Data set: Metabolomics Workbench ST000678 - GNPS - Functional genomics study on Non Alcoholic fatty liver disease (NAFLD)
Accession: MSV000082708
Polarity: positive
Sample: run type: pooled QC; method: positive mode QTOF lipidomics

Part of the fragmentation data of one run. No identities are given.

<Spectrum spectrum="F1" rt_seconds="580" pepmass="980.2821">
<Mz>147.0643 207.0313 221.0825 266.9981 281.0500 295.1032 341.0168 355.0686 369.1189 415.0343 429.0879 503.1065 963.2509 977.1406 980.2787</Mz>
<height>6 11 31 6 79 13 39 78 7 21 119 104 24 7 1000</height>
</Spectrum>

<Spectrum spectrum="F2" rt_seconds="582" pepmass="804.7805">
<Mz>504.5146 505.4232 507.4383 519.4395 522.5248 533.4575 534.4673 535.4704 540.5338 545.4527 547.4703 561.4856 563.5015 573.4860 575.5098 786.7717 787.6788 804.7737</Mz>
<height>23 53 99 50 478 162 17 33 61 20 44 74 23 66 18 228 22 1000</height>
</Spectrum>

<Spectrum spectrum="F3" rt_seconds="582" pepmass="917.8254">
<Mz>571.4715 572.4734 577.5160 578.5259 591.4983 592.4990 594.5134 600.5056 601.5190 602.5231 603.5358 604.5380 606.5546 617.5127 618.5172 619.5293 620.5362 629.5488 630.5513 644.5343 882.7619 900.7748</Mz>
<height>54 96 67 106 167 326 99 68 144 332 206 395 83 488 1000 148 214 96 278 91 534 689</height>
</Spectrum>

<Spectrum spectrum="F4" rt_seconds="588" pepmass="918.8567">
<Mz>577.5190 591.4978 603.5341 619.5282 631.5648 901.7858</Mz>
<height>211 72 506 1000 35 139</height>
</Spectrum>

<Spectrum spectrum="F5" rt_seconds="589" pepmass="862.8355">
<Mz>88.1132 549.4887 562.5248 563.4667 563.5206 575.5023 577.5201 589.4786 591.4961 603.5378 845.7053 845.7703</Mz>
<height>658 214 39 63 137 1000 701 64 37 759 46 190</height>
</Spectrum>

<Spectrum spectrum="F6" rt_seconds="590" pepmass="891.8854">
<Mz>88.1123 547.4757 574.4817 576.5074 577.5212 578.5215 590.4794 591.5020 592.5027 600.5083 603.5366 604.5448 618.5119 621.4960 622.4857 804.7778 809.6555 809.6868 856.7466 874.7626 875.7356 891.8839</Mz>
<height>74 56 16 21 66 118 13 61 95 17 28 66 14 35 13 53 18 14 20 81 14 1000</height>
</Spectrum>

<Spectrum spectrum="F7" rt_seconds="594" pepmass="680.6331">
<Mz>217.1926 409.3831 439.2086 495.2664 551.3277 607.3939 663.4535 680.6347</Mz>
<height>31 113 67 184 226 321 1000 521</height>
</Spectrum>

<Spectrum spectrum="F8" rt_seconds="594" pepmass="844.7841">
<Mz>311.2580 339.2897 519.4398 521.4503 545.4557 546.4559 547.4713 549.4861 562.5212 573.4874 574.4926 575.4999 576.5073 577.5096 601.5187 603.5343 809.7011 827.7108</Mz>
<height>41 58 62 44 507 33 810 94 36 1000 100 381 37 48 341 348 45 283</height>
</Spectrum>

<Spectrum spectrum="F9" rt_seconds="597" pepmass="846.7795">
<Mz>311.2570 312.2615 520.4449 521.4518 545.4547 546.4581 547.4655 548.4738 549.4772 573.4867 574.4900 575.4940 576.5040 577.5081 601.5162 602.5204 603.5250 604.5382 605.5348 811.7070 829.7170 844.0270</Mz>
<height>42 41 63 65 136 425 669 823 824 245 807 1000 275 259 112 292 386 70 105 69 438 36</height>
</Spectrum>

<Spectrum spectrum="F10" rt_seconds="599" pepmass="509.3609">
<Mz>107.0864 149.1335 161.1283 163.1492 175.1482 177.1644 189.1590 191.1707 197.0797 205.0890 219.1028 231.0985 237.1198 251.1340 263.1275 273.1513 299.2598 299.2783 305.1708 477.3381 491.3489 509.3656</Mz>
<height>14 23 17 16 13 17 17 11 297 13 18 16 18 12 16 21 12 14 19 32 52 1000</height>
</Spectrum>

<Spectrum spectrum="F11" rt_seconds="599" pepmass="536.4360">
<Mz>121.1023 147.1201 169.1048 171.1159 175.1476 177.1705 197.0801 198.0841 209.1280 232.1108 237.1723 251.1240 253.1881 267.2109 281.0538 323.2654 346.2628 359.2815 444.3733 503.1093 518.3721 536.4393</Mz>
<height>28 28 17 19 18 20 151 44 27 18 29 17 17 24 21 24 20 21 381 27 41 1000</height>
</Spectrum>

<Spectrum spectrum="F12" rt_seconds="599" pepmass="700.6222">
<Mz>143.0150 197.0775 413.3068 580.5404 683.5990 700.6224</Mz>
<height>119 37 250 30 1000 486</height>
</Spectrum>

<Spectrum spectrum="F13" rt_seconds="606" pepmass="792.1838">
<Mz>130.1577 493.4365 495.4435 519.4160 521.4514 521.4719 523.4635 547.4811 549.4821</Mz>
<height>81 844 317 433 434 325 706 1000 445</height>
</Spectrum>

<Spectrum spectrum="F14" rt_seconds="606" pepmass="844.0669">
<Mz>339.2882 521.4575 545.4518 547.4698 549.4884 571.4697 573.4869 575.5015 577.5144 599.5005 601.5228 603.5403 827.7123</Mz>
<height>38 139 267 189 49 123 370 1000 212 33 47 44 95</height>
</Spectrum>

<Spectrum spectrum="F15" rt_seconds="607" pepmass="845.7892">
<Mz>313.2740 339.2898 521.4560 522.4593 545.4565 546.4603 547.4724 548.4763 550.4908 571.4701 572.4761 573.4875 574.4915 575.5032 576.5060 577.5165 578.5212 600.5077 602.5194 603.5332 604.5364 828.7153</Mz>
<height>38 41 93 150 168 278 159 204 48 60 135 183 396 605 1000 105 216 46 69 44 49 146</height>
</Spectrum>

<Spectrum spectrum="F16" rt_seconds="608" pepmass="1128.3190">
<Mz>147.0673 207.0316 221.0837 281.0513 295.1036 341.0170 355.0689 369.1213 415.0363 429.0881 503.1041 577.1282 1111.2837 1128.3176</Mz>
<height>5 7 28 37 14 19 109 10 12 114 35 14 18 1000</height>
</Spectrum>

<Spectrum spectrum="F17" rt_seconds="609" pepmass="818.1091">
<Mz>495.4602 519.4364 521.4531 523.4601 535.4665 545.4574 547.4654 547.4922 549.4843 563.4953 573.4822 575.4996 575.5192 577.5216 601.5165 603.5159 760.5692 800.7843 801.2877 801.7233</Mz>
<height>70 197 69 33 196 206 320 121 1000 100 100 143 58 73 70 31 39 53 30 30</height>
</Spectrum>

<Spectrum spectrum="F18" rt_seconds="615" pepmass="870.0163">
<Mz>233.1891 271.2436 289.2540 313.2670 523.4760 547.4683 549.4898 569.5304 571.4672 573.4876 575.5082 597.4830 599.5071 600.5098 601.5089 601.5728 603.5317 630.5593 837.7773 853.6990 853.7368 867.9982</Mz>
<height>335 74 44 147 103 1000 121 62 146 324 162 202 297 47 841 63 413 49 75 75 318 38</height>
</Spectrum>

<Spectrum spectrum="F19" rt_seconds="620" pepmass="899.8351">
<Mz>289.2524 311.2579 339.2892 340.2926 574.4911 575.5018 576.5053 577.5170 578.5207 599.5025 600.5064 601.5185 602.5217 603.5338 604.5377 626.5226 627.5338 628.5377 629.5503 630.5536 864.7534 882.7632</Mz>
<height>137 95 166 103 138 779 1000 121 192 362 613 151 296 149 297 102 240 504 136 312 118 530</height>
</Spectrum>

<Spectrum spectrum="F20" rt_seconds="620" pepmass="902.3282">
<Mz>575.5037 576.5053 577.5124 578.5164 579.5260 597.8640 599.4990 600.5097 601.5118 602.5152 603.5281 604.5421 605.5421 613.8948 628.5323 629.5403 630.5497 631.5520 632.5606 884.7722 885.7700 902.3220</Mz>
<height>184 712 1000 712 177 400 170 268 540 547 396 328 168 187 274 306 312 233 136 422 163 600</height>
</Spectrum>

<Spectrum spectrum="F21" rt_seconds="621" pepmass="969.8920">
<Mz>88.1128 89.1156 575.4922 575.5173 576.4942 576.5253 577.5413 578.5173 656.5895 670.5788 853.7457 893.6559 903.7558 934.7928 952.8252</Mz>
<height>1000 148 54 45 45 45 45 241 40 62 60 72 41 74 228</height>
</Spectrum>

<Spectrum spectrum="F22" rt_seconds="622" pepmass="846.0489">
<Mz>237.2310 271.2448 521.4649 546.4639 547.4509 547.4759 549.4933 550.4933 573.4808 574.4796 575.4868 575.5063 576.4976 576.5273 577.5170 577.5638 603.5369 603.5631 827.7057</Mz>
<height>71 101 35 71 72 532 538 72 471 183 330 238 73 110 1000 110 225 188 176</height>
</Spectrum>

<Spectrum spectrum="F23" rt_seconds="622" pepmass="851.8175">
<Mz>549.4872 550.4906 551.4946 552.4977 553.5127 575.5053 576.5067 577.5107 578.5165 579.5251 580.5286 604.5381 605.5426 606.5441 834.7516</Mz>
<height>168 574 1000 738 32 50 258 535 668 591 530 124 304 276 108</height>
</Spectrum>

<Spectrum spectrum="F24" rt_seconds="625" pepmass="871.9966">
<Mz>339.2845 547.4716 548.4798 549.4882 571.4766 572.4791 573.4877 574.4932 575.4958 575.5091 577.5186 600.4992 600.5299 601.5117 601.5369 602.5230 603.5392 604.5490 853.7604 855.7601</Mz>
<height>48 76 148 228 78 39 666 78 124 47 31 45 53 192 37 83 1000 110 76 118</height>
</Spectrum>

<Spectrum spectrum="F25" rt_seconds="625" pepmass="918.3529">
<Mz>612.8862 613.8917 614.8978 918.3534</Mz>
<height>187 1000 196 992</height>
</Spectrum>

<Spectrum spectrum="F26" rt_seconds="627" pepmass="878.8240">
<Mz>341.2940 551.4908 552.4999 553.4982 554.5186 575.4959 576.5084 577.5096 578.5125 579.5208 580.5265 581.5294 603.5315 604.5310 605.5420 606.5485 607.5491 861.7791 875.9743</Mz>
<height>35 51 40 41 38 53 202 599 1000 947 397 248 217 405 460 378 315 192 40</height>
</Spectrum>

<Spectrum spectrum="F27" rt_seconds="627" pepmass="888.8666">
<Mz>265.2529 339.2897 563.5030 575.5027 589.5177 591.5328 601.5202 603.5336 617.5508 629.5510 871.7756</Mz>
<height>32 40 117 112 1000 192 148 705 128 74 146</height>
</Spectrum>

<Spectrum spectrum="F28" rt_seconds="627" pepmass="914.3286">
<Mz>339.2901 589.5205 590.5172 591.5262 592.5352 603.5364 604.5360 605.5409 609.8648 610.8738 611.8776 612.8849 613.5172 613.8879 614.5219 615.5315 627.5348 628.5371 632.6309 896.7764 896.8771 914.3279</Mz>
<height>41 113 273 81 29 108 223 75 238 315 219 125 74 51 168 92 33 61 67 59 36 1000</height>
</Spectrum>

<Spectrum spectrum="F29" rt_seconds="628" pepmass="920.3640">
<Mz>613.8881 614.8917 615.8998 616.9036 920.3560</Mz>
<height>88 359 419 21 1000</height>
</Spectrum>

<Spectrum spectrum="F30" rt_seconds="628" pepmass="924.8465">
<Mz>205.1946 271.2424 289.2529 313.2717 339.2883 573.4875 575.5053 577.5193 579.5337 599.4993 601.5192 603.5358 623.5011 625.5194 627.5340 651.5360 653.5509 655.5669 889.7602 907.7784 921.8518</Mz>
<height>34 63 68 173 66 54 143 553 120 43 1000 239 50 299 131 253 57 144 63 380 32</height>
</Spectrum>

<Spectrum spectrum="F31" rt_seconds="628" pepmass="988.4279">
<Mz>88.1121 102.1265 293.2302 603.5424 613.5212 623.5095 627.5265 637.5077 637.5356 641.5534 643.5640 651.5521 653.5463 665.5532 689.5555 701.5575 905.7383 906.7657 971.6873 971.8224 971.8604 988.4316</Mz>
<height>96 22 26 41 29 23 39 42 54 184 313 43 25 125 72 41 53 597 22 58 48 1000</height>
</Spectrum>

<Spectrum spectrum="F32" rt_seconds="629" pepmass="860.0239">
<Mz>265.2619 289.2561 552.4991 552.5241 553.5297 561.4644 562.4916 573.4808 575.4954 576.4962 576.5201 577.5132 577.5321 577.5444 588.5125 602.5260 603.5115 603.5363 603.5566 604.5487 605.5677</Mz>
<height>135 281 130 1000 65 65 65 198 595 199 66 597 199 232 602 643 203 305 68 508 339</height>
</Spectrum>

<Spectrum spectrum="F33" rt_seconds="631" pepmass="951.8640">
<Mz>205.1948 271.2414 289.2529 339.2900 340.2940 601.5195 602.5233 603.5335 604.5384 605.5507 606.5532 627.5345 628.5378 629.5499 630.5522 649.5165 650.5215 651.5345 652.5374 682.5841 916.7795 934.7949</Mz>
<height>37 61 58 160 90 37 51 189 317 326 541 550 1000 38 78 73 140 182 390 43 52 508</height>
</Spectrum>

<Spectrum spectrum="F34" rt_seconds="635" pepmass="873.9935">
<Mz>339.2796 549.4852 550.4909 551.5005 573.4718 574.4825 574.4998 575.5075 576.4924 577.5198 579.5379 599.4990 602.5267 602.5466 603.5005 603.5358 603.5536 604.5311 605.5602 786.5895 850.8141</Mz>
<height>65 194 42 325 255 378 57 320 85 1000 57 58 58 58 116 160 87 679 87 33 138</height>
</Spectrum>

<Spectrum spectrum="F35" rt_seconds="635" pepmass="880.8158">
<Mz>577.5170 578.5193 579.5253 580.5286 581.5261 604.5419 605.5403 606.5427 607.5483 608.5616 863.7871 880.8135</Mz>
<height>17 94 209 256 164 27 80 135 86 8 25 1000</height>
</Spectrum>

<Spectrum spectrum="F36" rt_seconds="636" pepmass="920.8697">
<Mz>59.0634 88.1123 577.5021 577.5308 578.5246 578.5462 579.5125 603.5406 604.5289 604.5536 614.6295 638.5113 860.7914 903.8796</Mz>
<height>65 1000 86 181 239 110 92 124 106 47 115 48 193 151</height>
</Spectrum>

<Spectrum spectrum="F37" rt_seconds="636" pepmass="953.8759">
<Mz>271.2425 289.2515 339.2893 340.2919 576.5060 577.5146 578.5255 602.5209 603.5370 604.5380 627.5314 628.5356 629.5519 630.5538 632.5685 653.5518 654.5552 656.5640 680.5657 682.5851 918.8003 936.8117</Mz>
<height>44 53 90 47 46 45 67 62 166 276 179 344 538 1000 66 226 467 96 53 44 82 653</height>
</Spectrum>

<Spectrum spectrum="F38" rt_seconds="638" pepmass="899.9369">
<Mz>289.2484 339.2855 575.5065 576.5046 577.5186 578.5154 599.4915 599.5264 600.5159 601.5227 602.5288 603.5357 625.4976 627.5421 628.5274 629.5665 630.5498 881.7799 882.7730 882.7990 883.7814 899.9395</Mz>
<height>128 156 561 1000 979 154 179 187 456 912 311 953 160 360 192 203 226 122 251 125 214 171</height>
</Spectrum>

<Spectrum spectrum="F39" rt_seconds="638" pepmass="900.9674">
<Mz>271.2408 289.2527 313.2733 339.2877 575.5024 577.5191 601.5190 603.5339 627.5345 629.5488 631.5662 865.7668 883.7738</Mz>
<height>40 64 51 80 108 1000 902 607 245 108 62 52 235</height>
</Spectrum>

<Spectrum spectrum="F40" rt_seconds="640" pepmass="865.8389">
<Mz>538.4905 552.5037 563.5018 564.5065 565.5183 566.5218 577.5183 578.5220 580.5363 591.5345 592.5377 594.5491 605.5488 606.5527 848.7723</Mz>
<height>35 56 126 228 559 1000 499 937 61 434 907 51 71 171 50</height>
</Spectrum>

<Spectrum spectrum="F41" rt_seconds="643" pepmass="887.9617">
<Mz>265.2512 563.4891 563.5212 565.5161 577.5400 588.5062 589.5219 590.5137 591.5340 602.5166 603.5283 603.5522 603.5762 604.5386 604.5717 605.5338 605.5920 607.5732 615.5522 631.5618 869.8380 870.7853</Mz>
<height>86 150 175 568 152 293 243 128 378 258 245 127 103 868 129 1000 181 78 209 185 155 93</height>
</Spectrum>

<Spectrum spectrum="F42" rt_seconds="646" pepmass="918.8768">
<Mz>590.5219 591.5294 592.5372 593.5404 603.5306 604.5386 605.5408 606.5510 607.5549 616.5385 617.5483 618.5533 619.5574 620.5652 629.5468 630.5520 631.5554 632.5697 633.5740 644.5700 645.5704 901.8083</Mz>
<height>102 224 285 300 180 374 425 76 78 64 343 889 1000 47 69 222 293 105 128 78 123 267</height>
</Spectrum>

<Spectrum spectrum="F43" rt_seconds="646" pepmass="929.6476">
<Mz>271.2419 289.2524 290.2555 339.2891 341.3043 577.5181 578.5225 602.5222 603.5351 604.5384 605.5502 606.5532 627.5344 628.5386 629.5512 630.5535 632.5669 655.5643 656.5690 660.6020 894.8001 912.8106</Mz>
<height>77 114 66 86 69 70 110 76 256 435 679 1000 184 365 490 818 58 61 142 54 85 384</height>
</Spectrum>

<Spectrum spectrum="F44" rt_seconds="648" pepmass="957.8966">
<Mz>575.5030 576.5095 578.5215 579.5257 580.5276 603.5319 604.5383 605.5435 606.5435 629.5479 630.5514 631.5655 632.5687 633.5707 634.5756 656.5714 657.5806 658.5844 685.6108 686.6154 940.8362</Mz>
<height>54 82 32 33 36 265 412 74 61 105 173 110 243 219 132 87 526 1000 37 128 357</height>
</Spectrum>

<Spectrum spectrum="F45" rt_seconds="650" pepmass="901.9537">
<Mz>265.2495 289.2574 339.2864 340.2920 575.5106 576.5059 577.5211 578.5206 601.5182 602.5254 603.5350 604.5357 605.5422 619.5695 627.5330 628.5441 629.5407 630.5594 631.5656 883.7622 884.7804 885.8053</Mz>
<height>31 37 54 35 46 95 232 299 380 619 1000 505 56 123 66 70 43 125 41 63 186 57</height>
</Spectrum>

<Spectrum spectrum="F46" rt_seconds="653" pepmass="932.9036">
<Mz>577.5169 578.5233 579.5304 580.5402 603.5366 604.5403 605.5453 606.5568 607.5596 629.5514 630.5563 631.5638 632.5714 633.5749 634.5875 635.5887 658.5873 659.5896 660.6033 661.6057 897.8161 915.8337</Mz>
<height>54 65 69 37 199 534 610 347 349 84 278 548 895 1000 47 50 93 137 45 59 47 241</height>
</Spectrum>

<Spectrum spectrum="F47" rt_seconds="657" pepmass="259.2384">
<Mz>98.9755 147.1170 158.0079</Mz>
<height>607 432 1000</height>
</Spectrum>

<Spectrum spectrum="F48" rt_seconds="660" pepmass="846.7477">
<Mz>311.2546 339.2892 547.4745 549.4907 573.4873 575.4997 577.5209 601.5226 603.5356 811.7400 829.7328 844.0599 846.7561</Mz>
<height>10 17 197 44 60 269 101 27 80 13 12 23 1000</height>
</Spectrum>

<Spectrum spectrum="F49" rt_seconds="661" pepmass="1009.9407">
<Mz>339.2890 603.5317 604.5381 627.5339 628.5366 630.5539 631.5666 632.5695 656.5659 657.5815 658.5832 681.5813 682.5864 684.5973 685.6126 686.6160 688.6313 709.6131 710.6160 736.6322 974.8593 992.8734</Mz>
<height>63 117 170 61 115 66 244 384 63 71 140 123 242 129 260 569 110 266 628 66 99 1000</height>
</Spectrum>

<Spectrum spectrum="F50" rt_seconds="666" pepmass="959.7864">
<Mz>575.5027 576.5060 603.5334 604.5376 606.5527 629.5485 630.5535 631.5643 632.5682 633.5803 634.5841 657.5804 658.5844 659.5959 660.5991 661.6135 662.6171 685.6133 686.6168 687.6288 688.6307 942.8568</Mz>
<height>149 223 304 475 114 76 132 165 300 133 235 83 166 581 1000 73 152 66 153 152 370 247</height>
</Spectrum>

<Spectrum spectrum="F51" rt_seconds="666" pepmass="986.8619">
<Mz>602.5212 603.5295 604.5366 605.5417 629.5499 630.5526 631.5563 632.5696 633.5730 658.5839 659.5920 660.5983 661.6024 685.6104 686.6161 687.6199 688.6301 689.6348 713.6339 715.6490 951.8682 969.8755</Mz>
<height>187 256 305 298 99 279 306 119 127 178 269 355 391 289 826 1000 261 319 114 126 107 577</height>
</Spectrum>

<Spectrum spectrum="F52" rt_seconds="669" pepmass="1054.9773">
<Mz>88.1130 221.0813 221.0916 281.0495 355.0628 355.0812 356.0673 356.0869 429.0901 430.0853 430.1096 503.1015 504.1076 972.7967 1037.9321 1038.2799 1054.9675</Mz>
<height>49 10 16 27 11 10 14 8 31 10 12 19 12 12 9 23 1000</height>
</Spectrum>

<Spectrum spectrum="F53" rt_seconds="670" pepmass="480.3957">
<Mz>88.1127 89.1164 90.1210 167.9925 372.9647 372.9879 462.2487 462.2654 463.4080 480.4016</Mz>
<height>777 316 29 338 59 39 230 44 44 1000</height>
</Spectrum>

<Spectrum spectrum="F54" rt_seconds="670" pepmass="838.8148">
<Mz>384.3733 537.4841 537.5267 551.5014 565.4999 565.5485 579.5285 593.5715 593.5998 761.5146 773.5433 778.6236 791.5589 821.7611 821.8039</Mz>
<height>33 32 58 143 40 1000 47 167 73 77 39 119 82 36 80</height>
</Spectrum>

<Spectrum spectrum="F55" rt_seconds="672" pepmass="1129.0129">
<Mz>355.0630 430.1030 503.1046 547.4744 549.4856 551.5107 573.4837 575.4966 575.5210 577.5140 601.5076 603.5348 811.7155 829.7371 837.7343 855.7460 857.7578 883.7853 1043.8687 1111.9635 1112.2878 1129.0070</Mz>
<height>14 16 16 36 28 14 112 52 18 159 32 144 14 110 16 165 20 19 18 31 22 1000</height>
</Spectrum>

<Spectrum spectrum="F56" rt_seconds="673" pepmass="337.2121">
<Mz>59.0619 68.0517 109.0955 153.0968 250.2250 279.0952 337.2118</Mz>
<height>1000 33 42 49 31 66 981</height>
</Spectrum>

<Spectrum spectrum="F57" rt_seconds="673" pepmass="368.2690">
<Mz>88.1127 89.1163 90.1185 281.1622 368.2715</Mz>
<height>1000 545 52 49 727</height>
</Spectrum>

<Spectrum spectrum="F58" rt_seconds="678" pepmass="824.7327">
<Mz>175.1429 203.1707 243.2215 369.3522 523.4623 551.5009 579.5320 807.7261 824.7406</Mz>
<height>30 32 31 952 32 277 55 39 1000</height>
</Spectrum>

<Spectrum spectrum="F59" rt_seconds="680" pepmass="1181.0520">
<Mz>339.2872 575.4958 575.5207 577.5269 599.4948 601.5169 603.5327 605.5267 629.5356 629.5553 631.5786 857.7409 881.5315 881.7583 883.7539 907.7476 907.7978 909.7631 1018.9044 1120.9271 1164.0377 1181.0415</Mz>
<height>16 48 10 17 22 69 159 18 11 10 14 11 11 242 11 38 47 17 15 13 13 1000</height>
</Spectrum>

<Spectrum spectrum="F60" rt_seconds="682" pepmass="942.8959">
<Mz>575.5029 591.5632 593.5878 599.5053 600.5101 601.5173 603.5339 619.6033 621.6039 621.6292 627.5250 629.5496 631.5681 643.6031 647.6346 657.5792 659.6029 669.5977 669.6239 671.6362 673.6485 925.8527</Mz>
<height>115 80 37 39 36 66 940 1000 36 37 131 332 44 603 64 94 46 40 62 151 43 288</height>
</Spectrum>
